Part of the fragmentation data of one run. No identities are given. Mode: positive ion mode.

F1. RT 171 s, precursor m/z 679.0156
m/z (Th),relative abundance
104.9918,90
186.9955,507
268.9166,122
268.9986,1000
350.9181,156

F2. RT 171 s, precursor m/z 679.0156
m/z (Th),relative abundance
515.0031,1000
549.3763,94
565.3669,60
581.1743,61
591.4670,61
596.9941,658
619.3355,106
621.3779,53
647.3476,61
661.4011,92

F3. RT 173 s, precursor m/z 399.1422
m/z (Th),relative abundance
180.1334,146
199.0342,148
267.0883,148
269.0806,438
299.1434,1000
311.0631,299
317.0627,151
325.1771,117
339.2146,109
381.2256,256

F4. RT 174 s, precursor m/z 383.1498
m/z (Th),relative abundance
123.0415,214
137.1121,255
251.0835,209
253.0916,1000
269.1291,176
295.0490,353
301.1162,187
309.2205,355
323.2082,325
365.2542,653

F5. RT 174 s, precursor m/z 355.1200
m/z (Th),relative abundance
209.0678,203
223.1341,229
225.1274,570
255.1026,211
267.2273,626
281.1421,368
295.2409,417
309.2125,316
337.2495,1000
338.2628,402

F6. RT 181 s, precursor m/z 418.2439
m/z (Th),relative abundance
331.3453,91
345.2219,135
359.1936,222
361.3162,179
373.3568,96
375.3919,122
383.3362,162
384.3437,115
401.2391,1000
402.2276,506

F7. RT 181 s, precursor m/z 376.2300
m/z (Th),relative abundance
97.0235,128
99.0180,401
113.1329,90
123.0905,56
157.0494,507
169.1638,82
299.0852,90
341.1671,349
358.1810,231
359.1814,1000

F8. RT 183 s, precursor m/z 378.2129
m/z (Th),relative abundance
97.0952,414
99.1061,638
111.1509,315
113.0998,483
115.1350,574
123.0613,347
157.0491,513
248.1349,421
360.2354,785
361.2462,1000

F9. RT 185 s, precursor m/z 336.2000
m/z (Th),relative abundance
95.1247,101
222.2527,102
248.2627,130
277.1555,471
278.2640,85
285.1586,74
290.2666,82
301.1609,115
318.3017,1000
319.1641,511

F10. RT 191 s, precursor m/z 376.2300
m/z (Th),relative abundance
97.1201,80
99.0375,340
111.0353,77
113.0281,118
123.0989,74
157.0596,503
169.1815,77
341.1099,421
358.3758,256
359.1558,1000

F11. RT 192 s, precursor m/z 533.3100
m/z (Th),relative abundance
288.9092,135
300.9103,75
304.9045,104
317.9124,79
322.9150,130
347.9229,234
415.8581,158
431.8525,62
474.8719,1000
492.8827,188

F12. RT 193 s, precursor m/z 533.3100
m/z (Th),relative abundance
403.1757,165
445.1781,86
473.1505,175
473.8653,72
475.0021,209
498.3244,128
515.2341,365
516.2627,300
524.9315,225
533.3022,1000

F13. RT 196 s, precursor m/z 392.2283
m/z (Th),relative abundance
97.0202,204
99.0389,296
113.0814,203
115.1330,135
157.0743,241
337.0911,128
356.1633,140
357.2251,416
374.2463,636
375.1438,1000

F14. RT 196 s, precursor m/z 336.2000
m/z (Th),relative abundance
97.0645,1000
99.0438,463
123.0803,411
131.0703,495
182.0365,415
222.1516,445
277.1400,463
318.1776,544
318.2081,821
318.2473,424

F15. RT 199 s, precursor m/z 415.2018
m/z (Th),relative abundance
283.1800,148
285.2110,211
327.1570,250
355.1922,226
369.1646,165
379.3830,127
396.6955,246
397.2991,1000
398.2427,368

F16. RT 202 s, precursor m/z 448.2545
m/z (Th),relative abundance
99.0472,161
113.1345,145
115.0333,203
157.1119,181
169.1088,244
318.2191,339
371.1796,162
413.3248,320
430.3768,360
431.2317,1000

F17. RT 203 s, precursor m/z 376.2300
m/z (Th),relative abundance
97.0456,71
99.0487,293
111.0959,72
115.0468,77
157.0356,425
209.1200,100
299.0897,91
341.1752,347
358.2679,276
359.1543,1000

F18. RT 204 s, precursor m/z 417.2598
m/z (Th),relative abundance
99.0766,105
113.1200,93
123.1232,74
157.0768,92
341.1877,116
355.2570,59
358.1780,83
383.1769,219
400.1812,232
401.1915,1000

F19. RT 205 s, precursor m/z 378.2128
m/z (Th),relative abundance
95.0657,162
101.1208,146
111.0877,179
113.1456,251
115.1038,607
141.1249,307
248.2510,237
343.2498,330
360.2129,1000
361.2137,683

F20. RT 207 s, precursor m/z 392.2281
m/z (Th),relative abundance
97.0972,182
99.0739,216
111.0728,124
113.0181,276
157.1331,237
329.1821,126
332.2747,131
357.1898,365
374.3015,714
375.1932,1000

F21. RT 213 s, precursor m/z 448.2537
m/z (Th),relative abundance
97.0406,132
98.9976,168
112.9987,127
115.0115,169
157.0140,136
169.0733,296
318.1607,300
413.1978,264
430.2481,336
431.1637,1000

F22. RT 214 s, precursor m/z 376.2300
m/z (Th),relative abundance
97.0734,79
99.0008,232
113.1116,75
157.0458,389
169.1669,78
313.0312,59
341.1011,284
358.2043,287
359.1530,1000
376.2316,397

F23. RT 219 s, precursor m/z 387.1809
m/z (Th),relative abundance
97.0339,40
105.0643,1000
119.0244,73
127.0069,178
145.0172,44
233.0964,63
263.0819,144
265.0842,96
281.0393,480
369.2413,97

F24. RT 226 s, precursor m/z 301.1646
m/z (Th),relative abundance
137.1419,73
213.2565,79
227.0587,102
240.2448,285
241.0364,240
255.1227,284
259.1628,147
265.2841,75
283.2001,1000
284.1078,369

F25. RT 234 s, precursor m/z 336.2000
m/z (Th),relative abundance
97.0645,537
115.0766,369
123.0799,400
131.0705,440
139.0761,358
164.1068,543
222.1502,541
226.1726,349
277.2172,370
318.2079,1000

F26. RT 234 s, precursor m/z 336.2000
m/z (Th),relative abundance
113.0904,64
123.0464,83
222.1975,66
276.2601,118
278.3341,92
290.2071,67
294.2847,71
300.2610,104
318.2372,1000
319.2257,453

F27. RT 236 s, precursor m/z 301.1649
m/z (Th),relative abundance
109.9565,254
113.9138,241
137.0956,258
156.9255,245
203.9309,249
240.2322,1000
251.8173,241
255.1173,408

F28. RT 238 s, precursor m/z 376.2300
m/z (Th),relative abundance
97.0301,146
98.9967,396
113.0851,116
115.0369,77
157.0734,493
169.0854,93
299.0430,106
341.0113,403
358.3670,275
359.1495,1000

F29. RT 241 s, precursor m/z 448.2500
m/z (Th),relative abundance
99.0942,175
113.0215,158
115.0240,156
157.1234,185
169.0413,255
318.2119,379
371.2506,174
413.3018,379
430.3894,422
431.2280,1000

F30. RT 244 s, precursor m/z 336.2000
m/z (Th),relative abundance
97.0857,69
115.1520,67
123.1140,79
222.1729,83
276.2621,136
290.1918,76
300.1827,172
301.1839,95
318.1920,1000
319.2069,423

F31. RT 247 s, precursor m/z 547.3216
m/z (Th),relative abundance
417.2802,539
459.2155,182
487.1873,269
489.1562,289
503.3452,156
512.3398,290
515.3804,153
528.6976,312
529.3896,1000
530.2705,684

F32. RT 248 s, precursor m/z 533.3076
m/z (Th),relative abundance
288.9093,269
300.9112,140
304.9054,110
317.9131,79
322.9140,129
347.9228,265
415.8579,182
433.8710,60
474.8720,1000
492.8842,225

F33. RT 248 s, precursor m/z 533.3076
m/z (Th),relative abundance
403.3012,292
445.3327,256
473.2037,394
473.9448,177
475.1047,514
497.2053,174
498.2577,238
515.2958,1000
516.2504,678
524.8149,702

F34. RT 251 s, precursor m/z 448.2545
m/z (Th),relative abundance
113.1009,147
115.0372,144
123.1218,137
169.0797,288
318.1249,291
392.0917,231
413.1671,252
430.3988,299
431.1937,1000
448.2530,358

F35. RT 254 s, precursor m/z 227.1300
m/z (Th),relative abundance
83.1186,520
123.1587,58
139.1657,57
155.0864,839
167.1115,197
169.0886,1000
181.1027,253
185.0773,81
191.1465,364
209.1031,604

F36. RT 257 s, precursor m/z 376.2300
m/z (Th),relative abundance
97.1185,75
99.0568,250
111.0807,67
113.1391,92
123.1050,66
157.0440,427
169.1580,66
341.2051,218
358.1388,200
359.1539,1000

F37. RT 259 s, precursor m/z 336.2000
m/z (Th),relative abundance
101.1296,102
113.1306,87
115.0361,253
123.1493,154
276.2409,193
278.1557,177
300.2871,137
301.1880,115
318.1028,1000
319.1194,642

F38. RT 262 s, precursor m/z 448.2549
m/z (Th),relative abundance
98.9970,127
115.0644,162
123.1629,125
169.0599,191
318.2613,252
391.0270,306
392.0719,1000
413.2101,193
430.3220,380
431.2713,775

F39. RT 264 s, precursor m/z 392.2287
m/z (Th),relative abundance
97.0923,192
99.0596,310
111.1499,142
113.1339,264
123.1533,144
157.0421,286
341.2326,172
357.1604,427
374.2726,746
375.1979,1000

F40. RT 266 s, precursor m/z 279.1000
m/z (Th),relative abundance
123.1635,57
135.1328,60
191.1573,69
205.1524,79
219.0797,115
221.1296,95
233.1571,145
237.1434,61
243.2185,230
261.2129,1000

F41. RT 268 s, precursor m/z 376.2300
m/z (Th),relative abundance
97.1253,130
111.1213,54
113.1122,121
123.0471,67
157.0246,410
169.1593,64
299.1979,97
341.2995,294
358.1326,202
359.1830,1000

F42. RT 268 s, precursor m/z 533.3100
m/z (Th),relative abundance
288.9099,119
300.9093,65
304.9048,91
317.9126,81
322.9155,104
347.9231,241
415.8582,135
431.8540,71
474.8718,1000
492.8823,180

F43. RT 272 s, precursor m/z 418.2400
m/z (Th),relative abundance
97.0574,89
99.0215,130
113.0088,81
137.1455,61
139.1165,62
157.2038,62
341.2450,131
383.2578,284
400.1360,231
401.1870,1000

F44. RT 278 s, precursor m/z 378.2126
m/z (Th),relative abundance
97.0687,449
99.0308,896
101.1243,352
111.1235,441
113.1042,506
115.0891,585
157.1439,506
248.1495,555
360.3086,869
361.2229,1000

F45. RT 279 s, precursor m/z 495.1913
m/z (Th),relative abundance
127.0156,86
179.0470,94
181.0262,287
195.0420,93
209.0575,73
283.1097,167
313.1203,490
369.1829,920
439.1287,1000
495.1908,795

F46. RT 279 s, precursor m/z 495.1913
m/z (Th),relative abundance
369.1668,186
439.1399,1000
477.3001,86

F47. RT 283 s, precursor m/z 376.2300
m/z (Th),relative abundance
97.0961,122
99.0409,323
113.0212,86
115.0852,62
123.0694,66
156.9964,474
299.1472,63
341.0386,393
358.2929,260
359.1628,1000

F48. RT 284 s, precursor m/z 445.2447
m/z (Th),relative abundance
313.2557,101
385.0623,174
387.1785,136
399.3351,174
401.1420,94
409.2833,229
427.3006,1000
428.2574,763
429.1970,579
436.8123,245

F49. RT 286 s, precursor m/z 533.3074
m/z (Th),relative abundance
393.1282,268
403.2365,301
449.1128,346
473.3837,401
475.4487,209
497.3502,186
498.3936,189
515.4121,1000
516.4022,360
525.0297,374

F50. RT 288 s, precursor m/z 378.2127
m/z (Th),relative abundance
97.0831,626
99.1341,983
111.1458,419
113.0377,562
114.9850,662
157.1561,608
248.2203,661
318.2794,407
360.2904,1000
361.2220,891

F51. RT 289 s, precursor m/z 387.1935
m/z (Th),relative abundance
175.0158,128
231.0781,64
275.0681,85
331.1310,1000
387.1966,132

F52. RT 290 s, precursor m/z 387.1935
m/z (Th),relative abundance
331.1263,1000
369.2252,140
370.2740,51

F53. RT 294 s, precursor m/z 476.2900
m/z (Th),relative abundance
113.0930,93
123.0740,90
157.1373,78
215.0349,52
346.2039,116
399.2166,91
441.2166,198
457.3051,63
458.4613,243
459.2543,1000

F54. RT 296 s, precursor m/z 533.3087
m/z (Th),relative abundance
403.2123,318
415.7197,146
445.3603,121
473.2243,287
475.0778,313
497.5163,170
498.3629,147
515.3881,1000
516.3303,510
524.9716,513

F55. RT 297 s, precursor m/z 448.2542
m/z (Th),relative abundance
99.0728,187
109.0903,152
169.0185,268
318.1162,318
355.6659,359
392.1610,187
413.2607,285
429.4224,158
430.4045,480
431.2087,1000

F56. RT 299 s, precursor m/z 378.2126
m/z (Th),relative abundance
97.0955,268
99.0687,410
111.1023,275
113.0897,320
115.0359,254
123.1305,265
248.1346,258
360.2056,665
361.1790,314
378.2160,1000

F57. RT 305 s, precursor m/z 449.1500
m/z (Th),relative abundance
260.9926,188
337.0237,254
393.0866,1000
432.3484,57
449.1481,664

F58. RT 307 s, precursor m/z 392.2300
m/z (Th),relative abundance
97.0604,71
113.0417,66
115.0555,61
157.1003,70
333.1616,203
337.0208,1000
357.1679,95
373.4516,68
374.3000,212
375.1773,331

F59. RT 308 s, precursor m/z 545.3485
m/z (Th),relative abundance
415.1732,268
468.3534,335
469.3513,278
478.0272,203
485.1170,382
487.3132,357
488.0025,342
510.2525,313
527.2124,1000
528.3378,671

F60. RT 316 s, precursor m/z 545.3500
m/z (Th),relative abundance
355.2503,166
357.1497,179
415.2440,232
445.3118,203
457.4439,219
478.3647,893
485.1907,179
509.3912,205
527.3363,1000
528.3520,560

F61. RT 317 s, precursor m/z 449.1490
m/z (Th),relative abundance
356.0261,63
393.1292,1000
413.4487,51
430.7350,48
431.3866,268
432.3946,255

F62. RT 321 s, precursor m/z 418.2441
m/z (Th),relative abundance
209.1835,216
359.2040,157
363.2462,102
373.3694,147
383.3887,147
384.2767,77
391.3679,72
401.3604,1000
402.2876,239
410.9934,83

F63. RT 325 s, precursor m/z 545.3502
m/z (Th),relative abundance
301.2369,83
415.2378,145
478.3560,1000
479.3319,231
485.3829,208
487.4253,95
499.3672,101
510.3619,145
527.2457,427
528.3444,306

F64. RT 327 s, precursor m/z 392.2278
m/z (Th),relative abundance
99.0574,264
113.0429,280
115.1386,130
149.0954,132
157.1638,229
334.2424,135
356.3807,174
357.2620,265
374.3010,1000
375.2417,971

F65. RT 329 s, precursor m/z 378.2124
m/z (Th),relative abundance
97.0525,402
99.0240,655
113.0316,459
115.1391,599
137.0748,246
141.1134,219
157.0476,466
248.1858,455
360.1603,1000
361.2349,799

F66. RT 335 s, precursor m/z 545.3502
m/z (Th),relative abundance
331.3918,172
445.0473,486
446.3242,245
459.0115,534
485.2379,297
487.4382,177
492.4824,173
510.7276,339
527.3297,1000
528.4448,637

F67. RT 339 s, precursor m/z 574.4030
m/z (Th),relative abundance
401.3150,91
444.1856,106
481.0265,151
497.2244,91
516.3409,94
537.9713,83
539.2816,459
555.4764,98
556.4121,365
557.3248,1000

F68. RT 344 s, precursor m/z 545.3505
m/z (Th),relative abundance
415.1938,273
433.1504,265
444.7473,940
445.5016,608
446.3044,463
456.9478,349
485.0633,370
526.7911,365
527.5818,1000
528.3853,887

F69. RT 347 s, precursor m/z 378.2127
m/z (Th),relative abundance
97.0999,398
99.1119,454
101.1092,351
111.1434,274
113.0023,292
114.9882,531
157.0105,289
248.1870,392
360.1607,1000
361.1960,644

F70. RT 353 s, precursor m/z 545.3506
m/z (Th),relative abundance
345.0485,42
403.0529,42
445.3169,49
473.8541,43
485.3025,44
487.4075,67
510.3574,110
527.2719,333
528.2747,139
545.3522,1000

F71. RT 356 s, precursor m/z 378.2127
m/z (Th),relative abundance
99.0956,459
101.0680,253
111.0403,269
113.1403,394
115.1221,531
123.1302,258
157.0944,312
248.1062,319
360.2656,1000
361.2646,662

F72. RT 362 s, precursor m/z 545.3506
m/z (Th),relative abundance
184.1997,153
186.1115,99
441.4616,63
457.3602,85
485.2787,189
509.3686,97
510.4378,169
526.3998,1000
527.3736,861
528.3968,279

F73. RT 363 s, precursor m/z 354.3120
m/z (Th),relative abundance
103.1240,242
175.1746,135
209.1932,110
266.1285,157
294.2072,251
295.2260,108
296.2775,205
308.3560,272
336.2643,1000
337.1224,449

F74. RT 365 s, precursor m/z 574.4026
m/z (Th),relative abundance
466.5678,46
472.4833,64
481.1164,1000
481.8443,218
539.3743,114
556.4314,57
557.2875,242
564.8156,65

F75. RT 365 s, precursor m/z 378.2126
m/z (Th),relative abundance
97.1130,432
99.0676,627
111.1084,262
113.0984,294
123.1518,308
157.1063,406
248.1611,510
322.1717,573
360.2136,1000
361.1606,574

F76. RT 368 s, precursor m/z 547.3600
m/z (Th),relative abundance
417.2276,178
459.2499,98
487.2950,396
488.3151,98
489.4234,108
503.4506,102
512.4079,129
529.3774,1000
530.3339,598
538.3194,91

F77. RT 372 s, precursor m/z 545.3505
m/z (Th),relative abundance
271.0038,99
427.1641,103
457.4199,113
472.2432,255
473.2262,111
485.1577,197
487.4521,126
510.4976,112
527.3506,1000
528.4848,534

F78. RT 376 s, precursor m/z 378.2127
m/z (Th),relative abundance
97.0823,279
99.0898,441
111.0574,376
113.1091,274
115.0556,441
123.1180,225
157.0294,375
248.1671,304
360.3163,1000
361.1679,808

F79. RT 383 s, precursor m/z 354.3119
m/z (Th),relative abundance
103.0967,117
116.1384,136
267.1525,88
294.3235,76
295.1496,88
296.2165,65
308.3697,168
336.3796,319
337.2563,192
354.3123,1000

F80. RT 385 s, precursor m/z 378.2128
m/z (Th),relative abundance
97.0859,408
99.0884,617
115.0581,437
123.0995,322
141.1371,271
157.0981,441
248.0919,593
318.2138,271
360.2485,1000
361.2421,562

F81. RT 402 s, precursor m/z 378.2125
m/z (Th),relative abundance
97.0979,400
99.0536,395
113.1470,386
115.0451,402
123.0657,210
141.1443,280
157.1249,296
248.2129,310
360.2919,1000
361.2553,770

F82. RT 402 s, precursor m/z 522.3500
m/z (Th),relative abundance
184.0736,1000
185.0773,379
186.0779,274
504.3355,43
522.3479,52

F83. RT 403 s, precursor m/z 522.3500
m/z (Th),relative abundance
184.0479,719
185.0299,327
186.0391,228
503.5582,91
504.3565,1000

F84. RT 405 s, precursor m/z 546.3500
m/z (Th),relative abundance
104.1070,490
105.1102,145
184.0737,1000
185.0773,365
186.0780,211
528.3361,148
546.3459,554

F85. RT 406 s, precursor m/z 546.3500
m/z (Th),relative abundance
184.0772,319
185.0778,96
526.4516,41
527.4275,1000
528.3943,888
529.3890,77

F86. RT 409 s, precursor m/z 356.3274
m/z (Th),relative abundance
229.2169,92
256.1418,108
282.3275,202
296.1537,152
297.2300,131
311.3041,95
320.2360,281
321.2049,102
338.2266,1000
339.1797,601

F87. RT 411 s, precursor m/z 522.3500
m/z (Th),relative abundance
184.1049,255
185.1064,80
503.3886,1000
504.3387,461

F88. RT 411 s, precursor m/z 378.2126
m/z (Th),relative abundance
99.0625,418
115.0624,317
123.0843,143
141.1756,209
157.1053,364
248.2537,152
318.3345,165
343.2698,185
360.2196,1000
361.2803,562

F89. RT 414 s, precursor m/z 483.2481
m/z (Th),relative abundance
104.1069,347
146.9820,239
184.0736,900
185.0773,58
337.2743,120
464.3141,96
483.2488,1000

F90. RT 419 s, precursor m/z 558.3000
m/z (Th),relative abundance
371.1857,87
372.1796,149
373.2025,51
499.1966,1000
502.1864,50
506.9329,85
540.4306,158
541.4095,117

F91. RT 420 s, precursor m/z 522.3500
m/z (Th),relative abundance
104.1069,479
105.1101,146
184.0735,1000
185.0771,383
186.0779,262
504.3356,109
522.3459,305

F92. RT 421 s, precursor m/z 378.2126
m/z (Th),relative abundance
97.0720,578
99.0646,500
113.0365,572
115.0672,628
123.1513,374
141.1597,403
157.0648,481
359.7177,387
360.3802,1000
361.2974,926

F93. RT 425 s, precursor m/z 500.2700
m/z (Th),relative abundance
439.2226,141
457.2331,1000
500.2759,205

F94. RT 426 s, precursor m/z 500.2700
m/z (Th),relative abundance
439.2196,1000
457.2302,788
482.2087,218
483.2647,57

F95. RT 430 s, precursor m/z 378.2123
m/z (Th),relative abundance
99.0727,445
101.0983,304
111.1402,382
113.1120,328
115.1367,358
141.1070,285
156.9753,312
248.1462,455
360.3982,1000
361.2382,875

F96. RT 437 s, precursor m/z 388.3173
m/z (Th),relative abundance
269.3205,74
299.2874,58
352.1561,64
353.2885,71
370.3731,243
371.2364,1000

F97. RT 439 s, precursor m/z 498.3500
m/z (Th),relative abundance
184.0735,1000
185.0770,432
186.0777,326

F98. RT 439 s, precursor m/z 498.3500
m/z (Th),relative abundance
184.0528,877
185.0301,350
186.0293,215
479.3741,409
480.3504,1000

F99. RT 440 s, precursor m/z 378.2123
m/z (Th),relative abundance
97.1247,281
99.0947,499
111.1225,194
113.0952,414
115.1214,290
157.0481,356
248.1429,296
292.6779,239
359.7739,285
361.3307,1000

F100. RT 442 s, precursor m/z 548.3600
m/z (Th),relative abundance
184.0768,223
185.0816,75
529.4169,519
530.4124,1000
531.4278,41

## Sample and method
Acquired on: LTQ Velos ETD
Preparation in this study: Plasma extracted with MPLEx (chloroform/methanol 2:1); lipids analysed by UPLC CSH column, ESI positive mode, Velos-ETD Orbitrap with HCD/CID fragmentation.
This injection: run type: pooled QC; method: LC-MS/MS lipidomics, positive mode
Title: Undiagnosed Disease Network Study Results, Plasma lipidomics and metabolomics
